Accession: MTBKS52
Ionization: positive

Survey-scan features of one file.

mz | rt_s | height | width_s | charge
340.364 | 1020 | 3.8e2 | 3 | -
322.324 | 1020 | 3.5e2 | 4 | -
697.660 | 1020 | 3.1e2 | 5 | 1
360.328 | 1020 | 2.7e2 | 4 | -
228.202 | 1020 | 2.6e2 | 5 | -
303.308 | 1020 | 1.4e2 | 4 | -
266.178 | 1020 | 2.8e2 | 5 | -
250.180 | 1021 | 8.3e2 | 6 | -
312.330 | 1021 | 5.6e2 | 4 | -
313.339 | 1021 | 1.4e2 | 4 | -
618.592 | 1021 | 1.3e2 | 2 | -
340.357 | 1022 | 2.9e2 | 3 | -
608.612 | 1023 | 1.9e2 | 7 | 1
413.277 | 1023 | 1.4e2 | 8 | -
562.531 | 1023 | 1.3e2 | 4 | -
634.625 | 1024 | 2.1e2 | 8 | -
550.539 | 1024 | 1.5e2 | 8 | -
568.582 | 1024 | 1.4e2 | 9 | -
616.584 | 1024 | 1.3e2 | 19 | -
582.600 | 1025 | 1.7e2 | 7 | -
637.640 | 1025 | 1.2e2 | 4 | -
580.583 | 1025 | 2.0e2 | 10 | -
552.554 | 1025 | 1.7e2 | 30 | -
658.619 | 1025 | 1.3e2 | 7 | -
620.610 | 1026 | 2.1e2 | 13 | -
646.632 | 1026 | 1.6e2 | 8 | -
660.646 | 1026 | 1.6e2 | 10 | -
649.637 | 1026 | 1.3e2 | 9 | -
524.530 | 1026 | 1.2e2 | 6 | -
594.601 | 1026 | 2.2e2 | 17 | -
604.589 | 1026 | 1.9e2 | 7 | -
638.655 | 1026 | 1.4e2 | 6 | -
540.558 | 1026 | 1.2e2 | 6 | -
618.599 | 1027 | 1.9e2 | 5 | -
638.646 | 1027 | 1.6e2 | 13 | -
622.632 | 1027 | 1.9e2 | 7 | -
538.540 | 1028 | 1.5e2 | 10 | -
554.567 | 1028 | 1.4e2 | 7 | -
158.970 | 1028 | 1.3e2 | 32 | -
591.567 | 1028 | 1.3e2 | 11 | -
616.579 | 1029 | 1.4e2 | 20 | -
633.613 | 1029 | 1.3e2 | 15 | -
685.443 | 1029 | 1.9e3 | 6 | 1
763.531 | 1029 | 8.0e2 | 6 | -
742.507 | 1029 | 8.0e2 | 6 | 1
694.507 | 1029 | 7.2e2 | 6 | 1
764.541 | 1029 | 6.9e2 | 6 | 1
663.462 | 1030 | 6.5e2 | 5 | -
708.525 | 1030 | 5.0e2 | 6 | 1
751.542 | 1030 | 1.9e2 | 5 | -
644.609 | 1031 | 1.3e2 | 3 | -
578.569 | 1032 | 2.0e2 | 33 | -
550.534 | 1032 | 1.6e2 | 5 | -
536.519 | 1032 | 1.4e2 | 21 | -
548.524 | 1033 | 1.3e2 | 4 | -
580.579 | 1033 | 2.1e2 | 4 | -
618.597 | 1033 | 1.9e2 | 10 | -
605.581 | 1033 | 1.4e2 | 14 | -
588.553 | 1033 | 1.2e2 | 11 | -
621.612 | 1034 | 1.5e2 | 32 | -
674.649 | 1034 | 1.3e2 | 5 | -
660.636 | 1034 | 1.6e2 | 11 | -
576.548 | 1034 | 1.6e2 | 7 | -
607.593 | 1034 | 1.4e2 | 5 | -
609.608 | 1034 | 1.3e2 | 4 | -
566.567 | 1035 | 2.0e2 | 27 | -
602.564 | 1035 | 1.5e2 | 31 | -
690.688 | 1035 | 1.2e2 | 6 | -
622.629 | 1035 | 2.2e2 | 17 | -
632.614 | 1035 | 2.1e2 | 51 | -
648.645 | 1035 | 2.0e2 | 12 | -
582.598 | 1035 | 1.9e2 | 5 | -
630.595 | 1035 | 1.5e2 | 7 | -
590.568 | 1036 | 1.8e2 | 18 | -
540.548 | 1036 | 1.3e2 | 17 | -
581.584 | 1036 | 1.2e2 | 5 | -
548.515 | 1036 | 1.2e2 | 4 | -
652.663 | 1037 | 1.4e2 | 15 | -
595.596 | 1037 | 1.4e2 | 6 | -
576.558 | 1037 | 1.6e2 | 5 | -
635.619 | 1037 | 1.3e2 | 4 | -
678.687 | 1037 | 1.3e2 | 6 | -
672.639 | 1037 | 1.2e2 | 6 | -
663.667 | 1037 | 1.2e2 | 7 | -
564.552 | 1038 | 1.9e2 | 27 | -
636.638 | 1038 | 1.9e2 | 10 | -
568.575 | 1038 | 1.5e2 | 3 | -
644.618 | 1038 | 1.4e2 | 3 | -
616.585 | 1038 | 1.3e2 | 8 | -
623.614 | 1038 | 1.2e2 | 4 | -
606.598 | 1038 | 2.3e2 | 37 | -
646.630 | 1038 | 1.9e2 | 13 | -
552.553 | 1038 | 1.8e2 | 16 | -
664.669 | 1038 | 1.7e2 | 10 | -
678.673 | 1038 | 1.4e2 | 6 | -
421.335 | 1039 | 2.5e2 | 14 | -
604.581 | 1039 | 1.9e2 | 27 | -
538.534 | 1039 | 1.5e2 | 38 | -
590.562 | 1039 | 1.9e2 | 5 | -
658.619 | 1039 | 1.4e2 | 12 | -
634.630 | 1040 | 2.1e2 | 42 | -
524.521 | 1040 | 1.2e2 | 9 | -
618.602 | 1041 | 2.0e2 | 9 | -
650.657 | 1041 | 1.7e2 | 42 | -
562.537 | 1041 | 1.6e2 | 25 | -
607.587 | 1041 | 1.4e2 | 7 | -
617.577 | 1041 | 1.3e2 | 20 | -
688.671 | 1041 | 1.2e2 | 8 | -
638.655 | 1041 | 1.5e2 | 7 | -
540.557 | 1041 | 1.3e2 | 9 | -
620.616 | 1042 | 2.3e2 | 16 | -
623.634 | 1043 | 1.3e2 | 5 | -
644.619 | 1043 | 1.4e2 | 6 | -
672.644 | 1043 | 1.2e2 | 11 | -
548.524 | 1043 | 1.2e2 | 18 | -
630.603 | 1044 | 1.5e2 | 14 | -
676.674 | 1044 | 1.7e2 | 10 | -
158.972 | 1044 | 1.5e2 | 7 | -
568.583 | 1045 | 1.7e2 | 16 | -
660.647 | 1045 | 1.6e2 | 16 | -
680.676 | 1045 | 1.2e2 | 4 | -
658.630 | 1045 | 1.5e2 | 12 | -
636.636 | 1046 | 1.9e2 | 6 | -
616.583 | 1046 | 1.5e2 | 24 | -
635.626 | 1046 | 1.4e2 | 6 | -
619.592 | 1047 | 1.4e2 | 21 | -
590.565 | 1047 | 1.9e2 | 6 | -
610.626 | 1047 | 1.8e2 | 16 | 1
579.569 | 1047 | 1.3e2 | 7 | -
678.672 | 1047 | 1.3e2 | 10 | -
588.547 | 1047 | 1.3e2 | 26 | -
644.607 | 1047 | 1.3e2 | 6 | -
524.518 | 1047 | 1.3e2 | 15 | -
605.578 | 1048 | 1.3e2 | 13 | -
536.519 | 1048 | 1.2e2 | 6 | -
666.671 | 1049 | 1.3e2 | 5 | -
620.614 | 1049 | 2.2e2 | 9 | -
596.610 | 1049 | 1.7e2 | 7 | -
591.566 | 1049 | 1.4e2 | 10 | -
594.595 | 1050 | 2.4e2 | 16 | -
592.582 | 1050 | 2.0e2 | 12 | -
593.583 | 1050 | 1.4e2 | 12 | -
638.647 | 1050 | 1.6e2 | 9 | -
662.665 | 1051 | 1.7e2 | 3 | -
609.607 | 1051 | 1.6e2 | 4 | -
623.622 | 1051 | 1.4e2 | 9 | -
674.665 | 1051 | 1.4e2 | 8 | -
622.628 | 1051 | 2.1e2 | 20 | -
604.584 | 1052 | 1.8e2 | 10 | -
582.594 | 1052 | 1.8e2 | 27 | -
576.547 | 1052 | 1.6e2 | 13 | -
554.565 | 1052 | 1.5e2 | 23 | -
676.676 | 1052 | 1.4e2 | 4 | -
579.562 | 1052 | 1.3e2 | 4 | -
567.564 | 1052 | 1.3e2 | 4 | -
536.527 | 1052 | 1.2e2 | 10 | -
608.614 | 1052 | 2.3e2 | 21 | -
646.625 | 1052 | 1.9e2 | 12 | -
618.598 | 1052 | 1.8e2 | 17 | -
664.675 | 1052 | 1.5e2 | 8 | -
562.529 | 1052 | 1.4e2 | 8 | -
636.636 | 1053 | 1.8e2 | 3 | -
552.553 | 1053 | 1.7e2 | 4 | -
550.533 | 1053 | 1.7e2 | 5 | 1
595.594 | 1053 | 1.3e2 | 16 | -
633.609 | 1053 | 1.3e2 | 14 | -
649.640 | 1053 | 1.4e2 | 4 | -
568.580 | 1053 | 1.4e2 | 15 | -
548.515 | 1053 | 1.2e2 | 10 | -
650.658 | 1054 | 1.7e2 | 15 | -
644.614 | 1054 | 1.4e2 | 8 | -
702.870 | 1059 | 2.7e2 | 11 | -
906.841 | 1059 | 2.3e2 | 10 | 1
362.934 | 1059 | 2.2e2 | 4 | -
498.906 | 1059 | 2.2e2 | 11 | -
430.920 | 1060 | 4.0e2 | 11 | -
770.856 | 1060 | 2.7e2 | 9 | -
634.888 | 1060 | 2.5e2 | 7 | -
838.851 | 1060 | 2.5e2 | 11 | -
158.970 | 1060 | 2.2e2 | 18 | -
974.838 | 1060 | 1.7e2 | 6 | -
1042.813 | 1060 | 1.6e2 | 6 | -
1110.813 | 1060 | 1.4e2 | 8 | -
226.958 | 1060 | 5.0e2 | 15 | -
974.823 | 1060 | 1.8e2 | 6 | -
566.898 | 1061 | 2.4e2 | 12 | 1
650.648 | 1061 | 1.6e2 | 6 | -
664.665 | 1061 | 1.5e2 | 7 | -
362.931 | 1062 | 2.0e2 | 12 | -
662.659 | 1062 | 1.5e2 | 15 | -
582.598 | 1062 | 1.3e2 | 4 | -
624.640 | 1063 | 1.6e2 | 4 | -
660.643 | 1063 | 1.5e2 | 10 | -
548.523 | 1063 | 1.2e2 | 10 | -
620.619 | 1063 | 1.9e2 | 9 | -
594.597 | 1063 | 1.8e2 | 8 | -
602.565 | 1063 | 1.3e2 | 11 | -
636.643 | 1064 | 1.8e2 | 12 | -
552.545 | 1064 | 1.6e2 | 4 | -
630.594 | 1064 | 1.4e2 | 6 | -
635.623 | 1064 | 1.4e2 | 4 | -
644.615 | 1064 | 1.3e2 | 6 | -
550.535 | 1064 | 1.3e2 | 11 | -
672.640 | 1064 | 1.2e2 | 6 | -
580.589 | 1064 | 2.0e2 | 5 | -
632.618 | 1064 | 1.7e2 | 5 | -
610.628 | 1064 | 1.6e2 | 5 | -
576.544 | 1064 | 1.4e2 | 4 | -
580.577 | 1065 | 1.8e2 | 5 | -
590.567 | 1065 | 1.7e2 | 11 | -
623.622 | 1065 | 1.2e2 | 6 | -
592.582 | 1065 | 1.9e2 | 10 | -
652.661 | 1065 | 1.4e2 | 8 | -
688.677 | 1065 | 1.2e2 | 6 | -
562.541 | 1065 | 1.2e2 | 3 | -
647.628 | 1065 | 1.2e2 | 5 | -
604.577 | 1066 | 1.7e2 | 11 | -
607.596 | 1066 | 1.4e2 | 5 | -
658.628 | 1066 | 1.3e2 | 5 | -
605.579 | 1066 | 1.2e2 | 5 | -
608.604 | 1066 | 2.0e2 | 5 | -
676.676 | 1066 | 1.4e2 | 4 | -
576.554 | 1066 | 1.4e2 | 3 | -
633.612 | 1066 | 1.3e2 | 10 | -
619.581 | 1066 | 1.3e2 | 3 | -
603.561 | 1066 | 1.2e2 | 3 | -
634.621 | 1067 | 1.9e2 | 6 | -
596.613 | 1067 | 1.5e2 | 5 | -
566.569 | 1068 | 1.6e2 | 2 | -
646.629 | 1068 | 1.5e2 | 8 | -
144.987 | 1068 | 2.0e2 | 16 | -
453.792 | 1069 | 6.0e2 | 3 | -
146.983 | 1069 | 2.1e2 | 4 | -
449.797 | 1069 | 2.0e2 | 3 | -
103.960 | 1069 | 1.3e2 | 4 | -
149.957 | 1069 | 6.2e2 | 2 | -
151.956 | 1069 | 3.9e2 | 2 | -
102.510 | 1069 | 2.5e2 | 3 | -
309.882 | 1069 | 1.6e2 | 2 | -
103.507 | 1069 | 1.3e2 | 2 | -
313.279 | 1070 | 2.0e2 | 3 | -
223.996 | 1070 | 1.4e2 | 4 | -
128.956 | 1071 | 2.7e2 | 11 | -
110.020 | 1073 | 3.4e2 | 14 | -
131.933 | 1074 | 2.6e2 | 3 | -
158.965 | 1075 | 5.6e2 | 14 | -
182.989 | 1076 | 3.3e2 | 10 | -
130.970 | 1076 | 2.7e2 | 21 | -
258.888 | 1076 | 2.7e2 | 8 | -
111.980 | 1076 | 1.4e2 | 16 | -
258.893 | 1076 | 2.4e2 | 9 | 1
246.872 | 1076 | 2.0e2 | 5 | -
287.895 | 1076 | 1.8e2 | 16 | -
141.960 | 1077 | 8.4e2 | 29 | -
154.993 | 1078 | 2.6e2 | 12 | -
234.952 | 1079 | 1.7e2 | 7 | -
193.929 | 1081 | 1.4e2 | 13 | -
334.880 | 1081 | 1.4e2 | 11 | -
113.963 | 1082 | 8.0e2 | 26 | -
246.869 | 1084 | 1.3e2 | 10 | -
